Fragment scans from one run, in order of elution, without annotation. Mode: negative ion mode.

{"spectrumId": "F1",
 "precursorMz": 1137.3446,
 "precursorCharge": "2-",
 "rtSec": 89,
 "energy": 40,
 "Mz": [200.246, 220.757, 286.917, 298.814, 300.966, 301.009, 379.407, 549.151, 709.465, 709.587, 1192.860, 1768.466],
 "I": [213, 203, 296, 187, 650, 1000, 192, 236, 266, 426, 241, 270]}

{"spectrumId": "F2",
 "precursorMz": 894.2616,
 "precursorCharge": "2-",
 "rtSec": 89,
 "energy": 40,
 "Mz": [215.649, 215.675, 227.243, 265.126, 300.993, 450.030, 481.854, 981.068],
 "I": [217, 1000, 108, 104, 342, 112, 112, 158]}

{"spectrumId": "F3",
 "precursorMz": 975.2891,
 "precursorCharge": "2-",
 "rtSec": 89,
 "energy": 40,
 "Mz": [178.098, 215.451, 276.141, 297.943, 301.000, 748.148, 951.863, 1759.054],
 "I": [80, 1000, 107, 102, 238, 100, 100, 110]}

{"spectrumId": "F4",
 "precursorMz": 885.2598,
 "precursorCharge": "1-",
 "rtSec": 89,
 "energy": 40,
 "Mz": [300.973, 301.029, 447.215, 511.209, 541.479, 609.026, 710.472, 713.246],
 "I": [1000, 460, 329, 350, 313, 282, 292, 292]}

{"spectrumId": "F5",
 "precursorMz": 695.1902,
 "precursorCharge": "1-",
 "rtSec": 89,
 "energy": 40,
 "Mz": [72.912, 191.058, 245.230, 300.984, 406.081, 448.540, 498.671, 618.132, 642.287],
 "I": [121, 389, 122, 1000, 142, 137, 139, 126, 130]}

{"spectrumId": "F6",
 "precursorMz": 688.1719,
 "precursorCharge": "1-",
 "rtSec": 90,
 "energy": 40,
 "Mz": [53.912, 84.086, 93.888, 117.042, 301.007, 334.095, 346.058, 366.162],
 "I": [221, 215, 229, 267, 1000, 247, 283, 241]}

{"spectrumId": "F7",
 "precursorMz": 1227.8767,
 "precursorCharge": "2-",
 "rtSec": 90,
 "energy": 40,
 "Mz": [300.971, 301.015, 331.307, 504.950, 710.670, 710.789, 2426.499],
 "I": [1000, 604, 214, 179, 240, 355, 205]}

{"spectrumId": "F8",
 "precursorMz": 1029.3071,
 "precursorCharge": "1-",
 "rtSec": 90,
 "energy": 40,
 "Mz": [141.152, 178.872, 300.978, 301.035, 524.805, 525.152, 710.665],
 "I": [191, 197, 1000, 306, 241, 553, 199]}

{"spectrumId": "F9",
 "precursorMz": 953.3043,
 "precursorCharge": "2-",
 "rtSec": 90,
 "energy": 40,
 "Mz": [145.009, 284.665, 300.978, 316.534, 375.169, 710.538, 767.556, 1625.573, 1771.004],
 "I": [298, 195, 1000, 196, 212, 320, 277, 242, 264]}

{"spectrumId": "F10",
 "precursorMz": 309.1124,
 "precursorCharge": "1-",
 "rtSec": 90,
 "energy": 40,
 "Mz": [58.029, 59.013, 63.962, 64.970, 71.013, 71.049, 85.029, 87.056, 99.045, 101.024, 113.025, 116.072, 128.035, 129.056, 143.047, 146.081, 147.067, 217.119, 245.154, 300.963, 301.006, 309.114],
 "I": [28, 36, 17, 38, 20, 91, 17, 22, 22, 16, 22, 31, 19, 30, 19, 729, 23, 196, 22, 39, 108, 1000]}

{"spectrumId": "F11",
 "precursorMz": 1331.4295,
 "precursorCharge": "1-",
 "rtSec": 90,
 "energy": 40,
 "Mz": [109.879, 300.962, 301.003, 510.105, 597.050, 665.216, 714.053, 714.184, 819.961, 827.267],
 "I": [94, 215, 1000, 95, 100, 356, 101, 255, 105, 199]}

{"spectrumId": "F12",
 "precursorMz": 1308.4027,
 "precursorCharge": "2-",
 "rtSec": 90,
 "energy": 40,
 "Mz": [185.035, 300.985, 711.116, 756.207, 2401.439],
 "I": [112, 1000, 314, 120, 130]}

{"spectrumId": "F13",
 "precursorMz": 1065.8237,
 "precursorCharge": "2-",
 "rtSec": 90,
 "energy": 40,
 "Mz": [184.169, 187.534, 215.190, 248.635, 300.987, 561.116, 591.559, 717.069, 1578.656, 1589.754, 1983.186],
 "I": [72, 68, 71, 65, 1000, 143, 71, 198, 81, 89, 112]}

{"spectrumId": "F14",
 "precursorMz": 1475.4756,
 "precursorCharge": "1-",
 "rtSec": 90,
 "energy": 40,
 "Mz": [300.965, 301.007, 411.322, 709.782, 1475.474],
 "I": [181, 570, 94, 208, 1000]}

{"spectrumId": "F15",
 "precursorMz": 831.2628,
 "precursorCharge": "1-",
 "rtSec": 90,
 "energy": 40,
 "Mz": [81.945, 125.933, 281.346, 300.957, 301.013, 343.257, 377.819, 388.301],
 "I": [271, 295, 283, 418, 1000, 305, 312, 276]}

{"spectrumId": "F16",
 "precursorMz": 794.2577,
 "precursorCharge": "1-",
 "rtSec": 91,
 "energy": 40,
 "Mz": [123.938, 128.036, 207.172, 218.063, 300.984, 376.129, 470.830],
 "I": [133, 210, 137, 1000, 198, 149, 146]}

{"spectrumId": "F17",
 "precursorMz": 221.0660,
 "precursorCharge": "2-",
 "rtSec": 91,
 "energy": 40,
 "Mz": [55.018, 59.013, 71.013, 72.993, 73.028, 83.013, 85.028, 87.008, 89.023, 92.995, 97.029, 99.008, 101.023, 103.003, 113.023, 117.019, 129.018, 131.034, 159.029, 161.045, 217.492, 221.066],
 "I": [150, 510, 350, 63, 102, 338, 243, 79, 112, 80, 75, 100, 421, 96, 165, 62, 135, 129, 177, 135, 93, 1000]}

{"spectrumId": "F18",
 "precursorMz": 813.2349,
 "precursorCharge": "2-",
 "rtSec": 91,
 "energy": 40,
 "Mz": [128.019, 146.045, 276.960, 300.996, 509.745, 710.016, 817.079],
 "I": [121, 180, 119, 1000, 127, 340, 136]}

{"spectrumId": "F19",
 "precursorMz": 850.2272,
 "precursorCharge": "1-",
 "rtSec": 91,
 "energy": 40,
 "Mz": [78.958, 104.140, 117.974, 300.977, 346.060, 392.373, 710.085],
 "I": [217, 157, 153, 1000, 499, 185, 331]}

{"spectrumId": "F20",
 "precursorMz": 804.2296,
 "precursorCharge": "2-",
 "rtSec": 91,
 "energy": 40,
 "Mz": [113.698, 148.435, 208.940, 249.432, 300.960, 301.001, 321.832, 390.868, 650.760, 714.458, 714.591, 859.649],
 "I": [83, 77, 92, 97, 126, 1000, 87, 98, 97, 100, 351, 115]}

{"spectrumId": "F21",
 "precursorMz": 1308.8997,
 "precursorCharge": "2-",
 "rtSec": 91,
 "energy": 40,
 "Mz": [210.089, 300.961, 301.002, 714.908, 768.977],
 "I": [91, 183, 1000, 397, 120]}

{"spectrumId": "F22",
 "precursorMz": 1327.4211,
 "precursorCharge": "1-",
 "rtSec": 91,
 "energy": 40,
 "Mz": [121.863, 122.015, 231.760, 263.907, 300.976, 301.018, 710.449, 875.396, 1279.842],
 "I": [148, 139, 170, 159, 1000, 322, 346, 176, 177]}

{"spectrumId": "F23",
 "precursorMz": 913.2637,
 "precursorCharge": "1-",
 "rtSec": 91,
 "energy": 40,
 "Mz": [69.984, 97.960, 258.048, 300.953, 301.006, 525.051],
 "I": [225, 253, 275, 508, 1000, 259]}

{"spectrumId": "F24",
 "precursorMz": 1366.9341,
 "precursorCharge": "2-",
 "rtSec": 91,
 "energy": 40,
 "Mz": [214.228, 214.249, 214.273, 272.203, 301.000, 1046.978],
 "I": [248, 1000, 419, 107, 671, 110]}

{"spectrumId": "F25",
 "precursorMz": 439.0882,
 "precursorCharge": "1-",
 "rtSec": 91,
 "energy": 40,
 "Mz": [78.958, 96.960, 96.969, 214.205, 214.239, 214.271, 300.977, 439.087],
 "I": [315, 457, 1000, 12, 49, 10, 18, 65]}

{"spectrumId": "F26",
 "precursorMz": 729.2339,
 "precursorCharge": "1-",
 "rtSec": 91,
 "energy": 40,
 "Mz": [117.974, 197.981, 212.863, 213.752, 213.773, 213.793, 213.814, 213.843, 213.868, 213.897, 215.810, 222.077, 235.076, 281.896, 300.977, 397.397, 636.850, 709.329],
 "I": [137, 154, 151, 522, 1000, 773, 241, 181, 163, 212, 133, 142, 156, 126, 721, 133, 139, 141]}

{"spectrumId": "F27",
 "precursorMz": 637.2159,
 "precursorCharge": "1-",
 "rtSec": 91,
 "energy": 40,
 "Mz": [71.013, 115.003, 133.013, 300.994],
 "I": [109, 360, 1000, 484]}

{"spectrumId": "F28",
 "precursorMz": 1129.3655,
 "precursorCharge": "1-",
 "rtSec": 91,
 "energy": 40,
 "Mz": [278.061, 300.965, 301.014, 301.062, 696.687, 712.617],
 "I": [188, 875, 1000, 253, 232, 303]}

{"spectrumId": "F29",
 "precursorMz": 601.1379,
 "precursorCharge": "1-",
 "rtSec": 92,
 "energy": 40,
 "Mz": [78.958, 96.960, 96.969, 260.068, 300.978, 498.159],
 "I": [425, 458, 1000, 19, 39, 21]}

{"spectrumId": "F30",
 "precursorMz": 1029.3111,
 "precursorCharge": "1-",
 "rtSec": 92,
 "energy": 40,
 "Mz": [153.017, 157.830, 213.872, 243.050, 300.979, 525.148],
 "I": [65, 57, 1000, 83, 210, 218]}

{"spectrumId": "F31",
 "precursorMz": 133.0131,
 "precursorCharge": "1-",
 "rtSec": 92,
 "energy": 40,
 "Mz": [62.491, 63.448, 133.014],
 "I": [1000, 571, 581]}

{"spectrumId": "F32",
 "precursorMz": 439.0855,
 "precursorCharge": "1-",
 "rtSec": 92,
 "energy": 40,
 "Mz": [78.958, 96.960, 96.969, 213.963, 301.004, 439.087],
 "I": [311, 540, 1000, 83, 18, 68]}

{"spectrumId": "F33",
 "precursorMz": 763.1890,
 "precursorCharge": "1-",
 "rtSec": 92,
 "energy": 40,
 "Mz": [53.939, 78.958, 86.956, 96.960, 96.969, 247.164, 300.991, 338.712, 625.151, 632.418],
 "I": [40, 752, 40, 869, 1000, 36, 72, 41, 49, 46]}

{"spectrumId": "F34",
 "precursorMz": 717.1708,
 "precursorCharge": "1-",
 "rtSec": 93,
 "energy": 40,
 "Mz": [87.008, 127.002, 151.001, 176.852, 213.001, 301.002],
 "I": [1000, 261, 168, 156, 935, 268]}

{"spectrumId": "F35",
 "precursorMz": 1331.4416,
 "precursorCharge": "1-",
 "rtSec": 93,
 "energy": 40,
 "Mz": [300.965, 301.008, 330.973, 665.213, 714.054, 827.257],
 "I": [444, 1000, 123, 210, 443, 176]}

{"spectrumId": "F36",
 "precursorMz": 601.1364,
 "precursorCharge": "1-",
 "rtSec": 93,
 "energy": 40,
 "Mz": [78.958, 96.960, 96.969, 127.021, 139.156, 300.982, 529.917],
 "I": [432, 612, 1000, 22, 23, 121, 26]}

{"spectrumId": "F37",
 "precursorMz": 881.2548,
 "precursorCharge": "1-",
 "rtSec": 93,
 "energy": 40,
 "Mz": [139.905, 169.156, 212.886, 300.990, 337.211, 571.123, 711.079, 711.198],
 "I": [111, 113, 114, 1000, 125, 127, 170, 175]}

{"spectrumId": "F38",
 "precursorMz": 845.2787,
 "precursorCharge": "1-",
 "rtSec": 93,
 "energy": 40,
 "Mz": [267.828, 300.961, 301.001, 503.170, 695.560, 710.034, 710.157],
 "I": [151, 176, 1000, 346, 123, 230, 155]}

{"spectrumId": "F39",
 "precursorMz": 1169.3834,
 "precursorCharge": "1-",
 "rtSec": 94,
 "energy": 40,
 "Mz": [89.024, 208.899, 221.069, 300.996, 665.217, 711.364, 711.489],
 "I": [193, 102, 153, 1000, 790, 219, 123]}

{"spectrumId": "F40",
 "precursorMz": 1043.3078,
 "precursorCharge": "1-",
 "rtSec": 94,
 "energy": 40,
 "Mz": [171.165, 300.981, 314.776, 324.796, 710.228, 710.351, 817.631],
 "I": [146, 1000, 127, 170, 304, 153, 156]}

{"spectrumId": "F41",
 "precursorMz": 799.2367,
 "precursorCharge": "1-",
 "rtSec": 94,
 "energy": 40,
 "Mz": [96.946, 115.003, 133.013, 239.817, 300.993, 511.032, 586.431, 658.909],
 "I": [128, 361, 1000, 130, 523, 135, 139, 153]}

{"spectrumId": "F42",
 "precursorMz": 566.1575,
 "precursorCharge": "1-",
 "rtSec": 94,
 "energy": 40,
 "Mz": [61.987, 174.051, 300.977, 307.741],
 "I": [1000, 29, 83, 23]}

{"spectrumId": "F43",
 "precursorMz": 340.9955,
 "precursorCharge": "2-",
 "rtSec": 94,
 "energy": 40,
 "Mz": [57.034, 58.005, 59.013, 62.476, 71.013, 73.029, 82.935, 83.013, 85.028, 87.008, 89.023, 95.013, 101.023, 113.023, 119.034, 131.034, 143.034, 149.046, 161.045, 179.056, 184.439, 300.993],
 "I": [11, 12, 787, 19, 443, 11, 11, 18, 69, 31, 1000, 23, 341, 294, 412, 64, 97, 37, 147, 609, 14, 65]}

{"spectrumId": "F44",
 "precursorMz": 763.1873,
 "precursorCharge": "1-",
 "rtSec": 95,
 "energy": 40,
 "Mz": [78.958, 82.113, 96.960, 96.969, 138.127, 257.938, 300.980, 360.275, 621.910],
 "I": [494, 30, 1000, 662, 33, 36, 126, 32, 36]}

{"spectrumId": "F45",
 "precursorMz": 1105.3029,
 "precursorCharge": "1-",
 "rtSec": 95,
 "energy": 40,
 "Mz": [243.096, 300.996, 442.112, 711.182],
 "I": [151, 1000, 145, 315]}

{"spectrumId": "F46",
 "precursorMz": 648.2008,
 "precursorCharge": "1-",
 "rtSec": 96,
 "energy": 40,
 "Mz": [51.070, 82.029, 144.029, 300.948, 301.009, 505.121],
 "I": [183, 361, 1000, 257, 327, 216]}

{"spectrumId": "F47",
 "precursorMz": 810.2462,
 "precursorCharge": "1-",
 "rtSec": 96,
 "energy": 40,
 "Mz": [64.883, 77.995, 300.985, 320.973, 709.980, 762.663],
 "I": [132, 116, 1000, 140, 254, 141]}

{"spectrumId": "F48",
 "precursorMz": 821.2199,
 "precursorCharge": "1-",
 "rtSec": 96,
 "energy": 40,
 "Mz": [102.942, 115.003, 132.954, 133.015, 135.138, 136.986, 209.247, 284.118, 300.993, 432.970, 568.899, 791.447],
 "I": [241, 529, 305, 1000, 269, 482, 281, 281, 766, 250, 249, 309]}

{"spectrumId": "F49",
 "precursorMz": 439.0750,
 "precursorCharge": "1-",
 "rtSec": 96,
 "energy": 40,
 "Mz": [78.958, 96.960, 96.969, 300.997],
 "I": [300, 737, 1000, 57]}

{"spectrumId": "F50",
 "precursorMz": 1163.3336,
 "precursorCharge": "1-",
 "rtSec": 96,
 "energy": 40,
 "Mz": [106.139, 133.015, 213.974, 213.999, 250.964, 301.004, 412.476],
 "I": [55, 75, 146, 1000, 62, 229, 69]}

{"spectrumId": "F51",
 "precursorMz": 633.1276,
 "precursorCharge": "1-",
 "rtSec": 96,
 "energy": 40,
 "Mz": [99.006, 114.080, 128.036, 214.830, 267.260, 301.003],
 "I": [78, 72, 130, 1000, 89, 242]}

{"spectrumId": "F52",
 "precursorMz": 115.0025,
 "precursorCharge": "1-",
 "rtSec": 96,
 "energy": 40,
 "Mz": [66.948, 71.013, 72.906, 115.004],
 "I": [80, 1000, 96, 256]}

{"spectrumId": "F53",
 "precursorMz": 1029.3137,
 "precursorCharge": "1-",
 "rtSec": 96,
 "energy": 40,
 "Mz": [74.031, 159.175, 187.984, 250.928, 269.119, 300.978, 525.152, 710.944, 711.070, 827.664],
 "I": [108, 161, 110, 127, 136, 1000, 324, 147, 355, 153]}

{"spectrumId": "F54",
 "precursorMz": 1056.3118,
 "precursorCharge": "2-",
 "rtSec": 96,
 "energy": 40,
 "Mz": [152.522, 164.728, 165.581, 214.823, 242.459, 263.714, 300.987, 310.204, 710.232, 1033.745],
 "I": [159, 168, 174, 160, 156, 174, 1000, 178, 278, 206]}

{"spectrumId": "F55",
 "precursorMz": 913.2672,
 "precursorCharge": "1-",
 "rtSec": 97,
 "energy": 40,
 "Mz": [75.052, 133.047, 181.836, 300.980, 310.325, 607.642, 789.811],
 "I": [263, 274, 309, 1000, 316, 304, 318]}

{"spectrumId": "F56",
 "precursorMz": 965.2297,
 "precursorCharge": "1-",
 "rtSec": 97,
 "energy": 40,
 "Mz": [79.945, 114.918, 245.792, 300.926, 300.987, 301.054, 387.794],
 "I": [168, 209, 182, 187, 1000, 187, 211]}

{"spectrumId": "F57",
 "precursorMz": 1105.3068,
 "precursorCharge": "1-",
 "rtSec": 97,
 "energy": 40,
 "Mz": [102.028, 115.028, 169.818, 195.811, 203.854, 300.982, 332.081, 430.790, 710.336, 1065.103],
 "I": [167, 171, 191, 172, 153, 1000, 171, 193, 470, 212]}

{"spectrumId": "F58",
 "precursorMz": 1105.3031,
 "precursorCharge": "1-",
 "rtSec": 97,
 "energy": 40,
 "Mz": [96.969, 139.825, 300.975, 301.016, 496.808, 681.169],
 "I": [252, 282, 1000, 593, 295, 282]}

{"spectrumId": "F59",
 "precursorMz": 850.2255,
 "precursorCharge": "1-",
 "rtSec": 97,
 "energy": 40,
 "Mz": [77.054, 203.078, 300.971, 301.011, 343.797, 728.247],
 "I": [398, 457, 815, 1000, 480, 560]}

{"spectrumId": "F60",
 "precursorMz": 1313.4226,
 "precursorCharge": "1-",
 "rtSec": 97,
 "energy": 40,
 "Mz": [179.055, 300.993, 1045.924, 1313.421],
 "I": [231, 398, 192, 1000]}

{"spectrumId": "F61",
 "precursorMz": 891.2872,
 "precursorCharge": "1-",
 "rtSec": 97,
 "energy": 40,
 "Mz": [119.966, 181.871, 189.065, 300.957, 301.013, 331.201, 684.336, 710.088],
 "I": [413, 437, 455, 871, 1000, 454, 566, 454]}

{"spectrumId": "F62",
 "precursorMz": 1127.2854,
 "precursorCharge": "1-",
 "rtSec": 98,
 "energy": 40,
 "Mz": [242.983, 301.006, 506.513, 623.121, 710.138],
 "I": [217, 1000, 234, 612, 323]}

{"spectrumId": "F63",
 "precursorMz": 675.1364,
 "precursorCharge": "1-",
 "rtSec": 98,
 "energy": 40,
 "Mz": [50.072, 72.992, 106.915, 115.004, 122.079, 132.068, 133.015, 136.089, 138.006, 152.960, 213.756, 213.777, 213.797, 213.823, 213.905, 236.244, 247.294, 301.003, 449.407, 625.270],
 "I": [112, 171, 155, 174, 128, 123, 474, 115, 127, 123, 556, 1000, 748, 221, 148, 149, 119, 633, 145, 146]}

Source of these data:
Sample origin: Triticum aestivum
MS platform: Thermo Q Exactive HF-X Orbitrap
Sample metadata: strain: Zhoumai 22; extract: 80% methanol; material: grain; method: negative polarity, C18; chromatography: Reversed phase; Thermo Hypersil GOLD C18 (100 x 2.1mm, 1.9um); sample source: wheat grains
Project: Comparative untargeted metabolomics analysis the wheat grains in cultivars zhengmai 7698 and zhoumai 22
